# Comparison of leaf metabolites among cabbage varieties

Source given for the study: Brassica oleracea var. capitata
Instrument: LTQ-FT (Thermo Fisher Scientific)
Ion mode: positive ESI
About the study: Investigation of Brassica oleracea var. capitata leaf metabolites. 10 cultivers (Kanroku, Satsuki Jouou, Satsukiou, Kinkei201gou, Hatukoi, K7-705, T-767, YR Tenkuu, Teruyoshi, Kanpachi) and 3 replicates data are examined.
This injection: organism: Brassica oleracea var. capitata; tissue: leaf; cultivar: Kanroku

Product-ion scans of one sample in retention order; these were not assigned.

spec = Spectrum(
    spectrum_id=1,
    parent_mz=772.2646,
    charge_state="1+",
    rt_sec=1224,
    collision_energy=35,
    mz_values=[263.227, 302.953, 350.921, 437.126, 474.493, 517.295, 542.635, 565.568, 574.277, 610.471, 630.597, 642.648, 657.302, 694.278, 703.408, 729.185, 730.814, 750.409, 754.308],
    intensity_values=[13, 17, 17, 31, 79, 22, 32, 14, 13, 26, 59, 15, 31, 13, 13, 74, 15, 100, 30]
)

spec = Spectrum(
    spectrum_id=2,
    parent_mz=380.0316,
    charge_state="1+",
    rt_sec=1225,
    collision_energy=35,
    mz_values=[311.908],
    intensity_values=[100]
)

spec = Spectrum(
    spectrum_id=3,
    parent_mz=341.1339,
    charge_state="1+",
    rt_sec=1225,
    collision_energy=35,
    mz_values=[147.180, 149.190, 150.072, 162.167, 211.213, 219.248, 249.071, 252.150, 271.158, 271.964, 279.290, 280.741, 295.035, 297.026, 299.259, 322.984, 323.756, 324.362, 325.116],
    intensity_values=[3, 2, 4, 38, 3, 2, 3, 10, 3, 2, 4, 3, 9, 7, 4, 50, 100, 2, 6]
)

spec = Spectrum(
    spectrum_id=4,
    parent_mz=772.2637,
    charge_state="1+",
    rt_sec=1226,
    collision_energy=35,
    mz_values=[298.303, 300.221, 470.885, 511.054, 530.857, 546.452, 559.292, 577.605, 591.654, 592.769, 607.107, 608.160, 609.099, 610.455, 615.055, 630.091, 642.359, 643.495, 673.867, 675.073, 683.437, 698.345, 736.250, 754.028],
    intensity_values=[23, 28, 26, 34, 52, 17, 100, 15, 29, 53, 31, 71, 59, 14, 31, 57, 70, 15, 35, 81, 91, 52, 66, 12]
)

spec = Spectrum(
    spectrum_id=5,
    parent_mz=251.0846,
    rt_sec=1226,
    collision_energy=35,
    mz_values=[130.107, 175.163, 179.226, 195.168, 203.200, 204.008, 205.146, 206.239, 207.140, 210.051, 219.160, 233.095, 235.052],
    intensity_values=[100, 11, 3, 8, 2, 2, 10, 2, 4, 2, 3, 29, 27]
)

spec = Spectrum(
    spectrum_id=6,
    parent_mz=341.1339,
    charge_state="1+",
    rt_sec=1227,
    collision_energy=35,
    mz_values=[147.081, 162.152, 212.067, 243.125, 250.089, 252.145, 256.778, 265.216, 281.332, 293.218, 295.014, 309.303, 313.022, 323.388, 324.217, 325.134, 327.008],
    intensity_values=[2, 40, 5, 2, 4, 3, 2, 4, 4, 3, 2, 7, 3, 100, 5, 5, 5]
)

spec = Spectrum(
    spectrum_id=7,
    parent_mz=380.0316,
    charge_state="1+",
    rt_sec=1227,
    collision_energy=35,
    mz_values=[311.937],
    intensity_values=[100]
)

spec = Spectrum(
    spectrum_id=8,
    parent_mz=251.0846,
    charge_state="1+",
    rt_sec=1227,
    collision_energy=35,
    mz_values=[130.105],
    intensity_values=[100]
)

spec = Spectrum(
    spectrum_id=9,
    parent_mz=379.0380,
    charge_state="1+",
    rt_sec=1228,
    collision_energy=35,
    mz_values=[310.005, 310.989],
    intensity_values=[29, 100]
)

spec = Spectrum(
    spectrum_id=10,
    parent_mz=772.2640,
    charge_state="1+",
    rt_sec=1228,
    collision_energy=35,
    mz_values=[333.187, 352.063, 425.208, 448.544, 455.461, 508.145, 555.904, 572.737, 584.283, 592.725, 600.029, 625.189, 655.130, 680.544, 681.788, 691.290, 705.600, 709.373, 724.091, 736.192, 753.534, 754.436],
    intensity_values=[93, 82, 36, 18, 23, 38, 37, 46, 17, 53, 28, 32, 17, 15, 100, 35, 72, 13, 15, 65, 23, 13]
)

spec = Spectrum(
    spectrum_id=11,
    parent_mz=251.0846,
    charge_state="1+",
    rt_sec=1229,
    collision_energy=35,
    mz_values=[130.099],
    intensity_values=[100]
)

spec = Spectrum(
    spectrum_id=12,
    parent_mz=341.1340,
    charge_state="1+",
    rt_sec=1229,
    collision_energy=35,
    mz_values=[137.149, 192.182, 251.028, 254.119, 260.019, 294.122, 295.169, 296.299, 298.100, 299.330, 309.298, 310.801, 313.029, 317.249, 323.103, 323.767, 325.038, 326.069],
    intensity_values=[2, 2, 4, 5, 7, 2, 10, 3, 2, 7, 3, 3, 6, 3, 56, 100, 14, 6]
)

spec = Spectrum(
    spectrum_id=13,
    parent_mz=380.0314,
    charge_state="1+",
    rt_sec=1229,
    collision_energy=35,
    mz_values=[311.922],
    intensity_values=[100]
)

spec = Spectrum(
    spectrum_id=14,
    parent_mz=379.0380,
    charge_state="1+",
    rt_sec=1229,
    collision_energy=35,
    mz_values=[309.997, 311.002],
    intensity_values=[30, 100]
)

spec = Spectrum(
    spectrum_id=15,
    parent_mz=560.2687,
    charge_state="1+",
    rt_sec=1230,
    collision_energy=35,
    mz_values=[189.187, 233.212, 253.204, 263.152, 281.149, 325.251, 373.192, 381.170, 391.212, 409.244, 483.115, 501.197],
    intensity_values=[2, 2, 2, 5, 6, 9, 2, 7, 2, 6, 3, 100]
)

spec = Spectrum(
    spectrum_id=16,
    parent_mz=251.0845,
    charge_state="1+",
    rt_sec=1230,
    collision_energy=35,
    mz_values=[117.046, 130.089, 209.991, 233.140],
    intensity_values=[2, 100, 2, 3]
)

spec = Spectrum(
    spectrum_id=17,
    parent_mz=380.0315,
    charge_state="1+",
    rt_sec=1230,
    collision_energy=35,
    mz_values=[311.935],
    intensity_values=[100]
)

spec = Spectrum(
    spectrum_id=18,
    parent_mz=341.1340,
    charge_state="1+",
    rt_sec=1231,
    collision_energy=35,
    mz_values=[162.130, 179.869, 211.207, 212.130, 234.850, 238.082, 243.068, 247.189, 248.121, 252.293, 254.201, 257.239, 266.297, 275.288, 284.101, 287.232, 295.204, 297.274, 299.368, 300.251, 308.722, 310.348, 311.264, 312.804, 323.050, 323.841, 325.064, 326.391],
    intensity_values=[20, 9, 12, 14, 7, 8, 13, 10, 10, 23, 21, 7, 18, 6, 31, 10, 17, 14, 14, 7, 22, 9, 14, 16, 100, 66, 34, 6]
)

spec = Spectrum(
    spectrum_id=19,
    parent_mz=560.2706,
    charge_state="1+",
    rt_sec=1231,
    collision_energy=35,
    mz_values=[189.153, 233.086, 263.151, 281.156, 325.224, 363.179, 381.150, 391.236, 409.242, 483.201, 501.183],
    intensity_values=[2, 3, 6, 6, 10, 2, 5, 2, 5, 2, 100]
)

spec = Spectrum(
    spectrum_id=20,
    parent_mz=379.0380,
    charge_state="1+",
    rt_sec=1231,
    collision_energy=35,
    mz_values=[310.006, 310.975],
    intensity_values=[31, 100]
)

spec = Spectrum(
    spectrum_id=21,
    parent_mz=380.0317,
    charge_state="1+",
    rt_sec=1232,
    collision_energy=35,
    mz_values=[311.935],
    intensity_values=[100]
)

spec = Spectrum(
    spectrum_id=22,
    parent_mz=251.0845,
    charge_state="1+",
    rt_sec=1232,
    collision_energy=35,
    mz_values=[115.134, 117.133, 120.937, 133.168, 163.986, 175.040, 176.955, 191.149, 192.114, 192.996, 195.178, 205.143, 207.122, 209.138, 210.025, 215.180, 219.153, 223.091, 228.095, 231.053, 233.017, 234.113, 234.979, 235.941],
    intensity_values=[5, 5, 4, 3, 7, 16, 7, 5, 8, 14, 6, 4, 24, 10, 14, 13, 5, 15, 7, 2, 100, 13, 63, 18]
)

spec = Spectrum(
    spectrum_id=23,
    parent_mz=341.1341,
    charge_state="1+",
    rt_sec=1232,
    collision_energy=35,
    mz_values=[137.024, 145.130, 149.142, 162.073, 170.171, 211.208, 211.996, 225.017, 232.963, 239.146, 249.181, 252.114, 253.277, 265.239, 277.132, 282.221, 283.255, 295.112, 299.276, 305.352, 308.951, 311.063, 313.374, 321.227, 322.262, 323.247, 324.074, 325.238],
    intensity_values=[8, 8, 8, 53, 8, 10, 21, 10, 8, 9, 12, 10, 10, 13, 6, 13, 9, 21, 9, 19, 15, 12, 11, 14, 25, 100, 25, 57]
)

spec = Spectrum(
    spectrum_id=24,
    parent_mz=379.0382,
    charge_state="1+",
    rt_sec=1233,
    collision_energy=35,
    mz_values=[309.981, 310.969],
    intensity_values=[29, 100]
)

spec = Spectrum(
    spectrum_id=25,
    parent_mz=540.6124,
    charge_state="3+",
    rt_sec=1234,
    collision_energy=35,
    mz_values=[227.458, 234.106, 288.242, 371.787, 374.468, 386.283, 407.982, 412.032, 450.812, 456.334, 460.337, 465.664, 477.266, 482.265, 483.295, 491.692, 493.304, 497.449, 507.085, 513.876, 522.472, 523.311, 531.148, 582.924, 732.432, 736.584, 1050.497, 1065.880],
    intensity_values=[14, 9, 8, 7, 8, 21, 11, 7, 15, 11, 15, 10, 9, 31, 7, 8, 10, 21, 19, 6, 16, 4, 21, 22, 11, 100, 6, 11]
)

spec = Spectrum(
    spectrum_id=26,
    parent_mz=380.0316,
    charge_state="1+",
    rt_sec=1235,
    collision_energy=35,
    mz_values=[311.968],
    intensity_values=[100]
)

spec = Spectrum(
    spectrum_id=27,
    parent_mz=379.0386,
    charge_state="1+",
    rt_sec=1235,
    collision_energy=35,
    mz_values=[309.973, 310.976],
    intensity_values=[31, 100]
)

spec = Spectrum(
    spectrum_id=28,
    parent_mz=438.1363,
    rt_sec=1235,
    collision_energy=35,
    mz_values=[291.094, 308.994, 363.122, 420.047],
    intensity_values=[100, 17, 9, 7]
)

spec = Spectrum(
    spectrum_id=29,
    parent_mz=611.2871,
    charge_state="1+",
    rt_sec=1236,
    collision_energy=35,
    mz_values=[174.167, 195.078, 196.068, 224.211, 236.209, 237.275, 337.278, 365.215, 366.228, 367.184, 368.229, 369.211, 397.264, 398.255, 399.342, 435.282, 436.189, 437.246, 438.231, 448.230, 449.244, 450.154, 578.275, 579.304, 592.354, 593.295],
    intensity_values=[3, 16, 5, 3, 5, 4, 2, 6, 9, 4, 7, 9, 45, 95, 17, 3, 6, 13, 3, 41, 100, 23, 32, 10, 2, 5]
)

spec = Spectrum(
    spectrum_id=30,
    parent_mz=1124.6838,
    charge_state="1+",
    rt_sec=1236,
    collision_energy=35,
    mz_values=[863.511, 994.604, 995.575, 1037.633, 1038.643, 1065.708, 1066.665, 1095.573, 1096.704, 1105.689, 1106.707],
    intensity_values=[3, 6, 7, 3, 4, 79, 100, 3, 4, 18, 26]
)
